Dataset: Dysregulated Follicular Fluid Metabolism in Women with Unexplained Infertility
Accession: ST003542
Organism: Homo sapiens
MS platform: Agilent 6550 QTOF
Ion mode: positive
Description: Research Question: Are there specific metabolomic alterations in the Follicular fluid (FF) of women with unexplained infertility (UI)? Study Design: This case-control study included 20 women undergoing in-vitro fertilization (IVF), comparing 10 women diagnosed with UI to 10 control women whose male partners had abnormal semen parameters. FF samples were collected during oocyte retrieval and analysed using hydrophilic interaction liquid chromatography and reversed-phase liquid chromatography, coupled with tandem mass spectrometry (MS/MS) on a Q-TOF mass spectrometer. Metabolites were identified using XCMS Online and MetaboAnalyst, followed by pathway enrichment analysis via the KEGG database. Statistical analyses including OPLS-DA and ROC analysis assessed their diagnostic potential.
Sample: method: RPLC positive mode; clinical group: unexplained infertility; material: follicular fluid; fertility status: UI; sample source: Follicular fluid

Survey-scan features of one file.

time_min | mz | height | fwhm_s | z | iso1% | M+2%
5.07 | 392.263 | 7.5e2 | 41 | - | - | -
5.15 | 297.189 | 7.3e3 | 15 | - | - | -
5.15 | 125.096 | 7.1e3 | 39 | - | - | -
5.15 | 195.136 | 5.5e3 | 63 | - | - | -
5.15 | 258.168 | 3.1e3 | 24 | - | - | -
5.15 | 406.257 | 3.0e3 | 24 | - | - | -
5.15 | 233.116 | 2.6e3 | 60 | - | - | -
5.15 | 169.085 | 1.9e3 | 103 | - | - | -
5.15 | 129.036 | 1.9e3 | 51 | - | - | -
5.15 | 219.137 | 1.6e3 | 204 | - | - | -
5.15 | 269.186 | 1.4e3 | 39 | - | - | -
5.15 | 277.140 | 1.3e3 | 69 | - | - | -
5.15 | 111.026 | 1.2e3 | 44 | - | - | -
5.15 | 208.169 | 1.2e3 | 20 | - | - | -
5.15 | 214.179 | 1.1e3 | 39 | - | - | -
5.15 | 282.168 | 9.8e2 | 66 | - | - | -
5.15 | 196.136 | 9.4e2 | 44 | - | - | -
5.15 | 152.112 | 8.4e2 | 62 | - | - | -
5.15 | 330.190 | 7.8e2 | 40 | - | - | -
5.15 | 217.157 | 6.5e2 | 63 | - | - | -
5.24 | 159.080 | 5.0e3 | 55 | 1 | 19 | -
5.24 | 237.147 | 5.0e3 | 55 | - | - | -
5.24 | 172.169 | 3.9e3 | 41 | - | - | -
5.24 | 173.095 | 3.4e3 | 66 | - | - | -
5.24 | 149.095 | 2.9e3 | 27 | - | - | -
5.24 | 266.211 | 2.5e3 | 20 | - | - | -
5.24 | 350.266 | 2.5e3 | 29 | - | - | -
5.24 | 317.120 | 2.1e3 | 19 | - | - | -
5.24 | 290.267 | 2.0e3 | 32 | - | - | -
5.24 | 365.195 | 1.5e3 | 24 | - | - | -
5.24 | 314.219 | 1.5e3 | 19 | - | - | -
5.24 | 228.104 | 9.5e2 | 64 | - | - | -
5.24 | 157.121 | 9.1e2 | 62 | - | - | -
5.24 | 217.085 | 8.8e2 | 71 | - | - | -
5.24 | 215.140 | 7.2e2 | 29 | - | - | -
5.32 | 149.059 | 7.1e3 | 41 | 1 | 14 | -
5.32 | 317.172 | 6.5e3 | 28 | - | - | -
5.32 | 209.059 | 6.3e3 | 25 | - | - | -
5.32 | 226.179 | 3.9e3 | 32 | - | - | -
5.32 | 130.065 | 3.9e3 | 56 | - | - | -
5.32 | 169.122 | 3.6e3 | 69 | - | - | -
5.32 | 207.136 | 2.2e3 | 104 | - | - | -
5.32 | 198.184 | 1.9e3 | 46 | - | - | -
5.32 | 133.065 | 1.9e3 | 89 | - | - | -
5.32 | 175.074 | 1.8e3 | 93 | - | - | -
5.32 | 301.162 | 1.5e3 | 23 | - | - | -
5.32 | 171.137 | 1.4e3 | 43 | - | - | -
5.32 | 213.147 | 1.3e3 | 36 | - | - | -
5.32 | 318.132 | 1.2e3 | 36 | - | - | -
5.32 | 199.145 | 1.2e3 | 42 | - | - | -
5.32 | 169.158 | 1.1e3 | 38 | - | - | -
5.32 | 238.147 | 1.1e3 | 66 | - | - | -
5.32 | 279.156 | 1.1e3 | 90 | - | - | -
5.32 | 192.106 | 9.3e2 | 66 | - | - | -
5.32 | 259.167 | 8.9e2 | 24 | - | - | -
5.39 | 300.215 | 6.4e3 | 41 | 1 | 23 | -
5.39 | 275.127 | 4.4e3 | 42 | - | - | -
5.39 | 328.231 | 1.7e3 | 22 | - | - | -
5.39 | 244.189 | 1.5e3 | 34 | - | - | -
5.39 | 184.135 | 1.2e3 | 44 | - | - | -
5.39 | 216.194 | 1.2e3 | 41 | - | - | -
5.48 | 302.137 | 7.0e3 | 37 | - | - | -
5.48 | 347.166 | 5.2e3 | 21 | - | - | -
5.48 | 183.137 | 5.0e3 | 35 | - | - | -
5.48 | 205.121 | 4.8e3 | 50 | - | - | -
5.48 | 281.101 | 4.6e3 | 27 | - | - | -
5.48 | 476.248 | 4.3e3 | 32 | - | - | -
5.48 | 329.003 | 3.5e3 | 32 | - | - | -
5.48 | 369.167 | 3.5e3 | 27 | - | - | -
5.48 | 175.147 | 3.1e3 | 40 | - | - | -
5.48 | 536.209 | 2.7e3 | 32 | - | - | -
5.48 | 331.171 | 2.5e3 | 17 | - | - | -
5.48 | 242.210 | 2.5e3 | 32 | - | - | -
5.48 | 457.236 | 1.8e3 | 27 | - | - | -
5.48 | 278.210 | 1.7e3 | 31 | - | - | -
5.48 | 374.061 | 1.6e3 | 17 | - | - | -
5.48 | 466.219 | 1.5e3 | 21 | - | - | -
5.48 | 174.991 | 1.4e3 | 17 | - | - | -
5.48 | 331.001 | 1.3e3 | 17 | - | - | -
5.48 | 185.152 | 1.3e3 | 35 | - | - | -
5.54 | 446.252 | 7.4e3 | 27 | 1 | 25 | -
5.54 | 143.085 | 5.8e3 | 27 | - | - | -
5.54 | 103.054 | 4.8e3 | 32 | - | - | -
5.54 | 325.220 | 4.4e3 | 17 | - | - | -
5.54 | 177.126 | 4.1e3 | 60 | - | - | -
5.54 | 135.080 | 4.0e3 | 66 | - | - | -
5.54 | 413.175 | 3.9e3 | 27 | - | - | -
5.54 | 460.253 | 3.7e3 | 17 | - | - | -
5.54 | 425.134 | 3.5e3 | 32 | - | - | -
5.54 | 327.006 | 3.2e3 | 32 | - | - | -
5.54 | 175.111 | 2.6e3 | 120 | - | - | -
5.54 | 186.184 | 2.5e3 | 40 | - | - | -
5.54 | 203.105 | 2.1e3 | 58 | - | - | -
5.54 | 185.094 | 2.1e3 | 46 | - | - | -
5.54 | 230.072 | 1.9e3 | 17 | - | - | -
5.54 | 171.141 | 1.7e3 | 26 | - | - | -
5.54 | 249.110 | 1.7e3 | 55 | - | - | -
5.54 | 273.252 | 1.7e3 | 27 | - | - | -
5.54 | 195.064 | 1.4e3 | 56 | - | - | -
5.54 | 300.180 | 1.4e3 | 26 | - | - | -
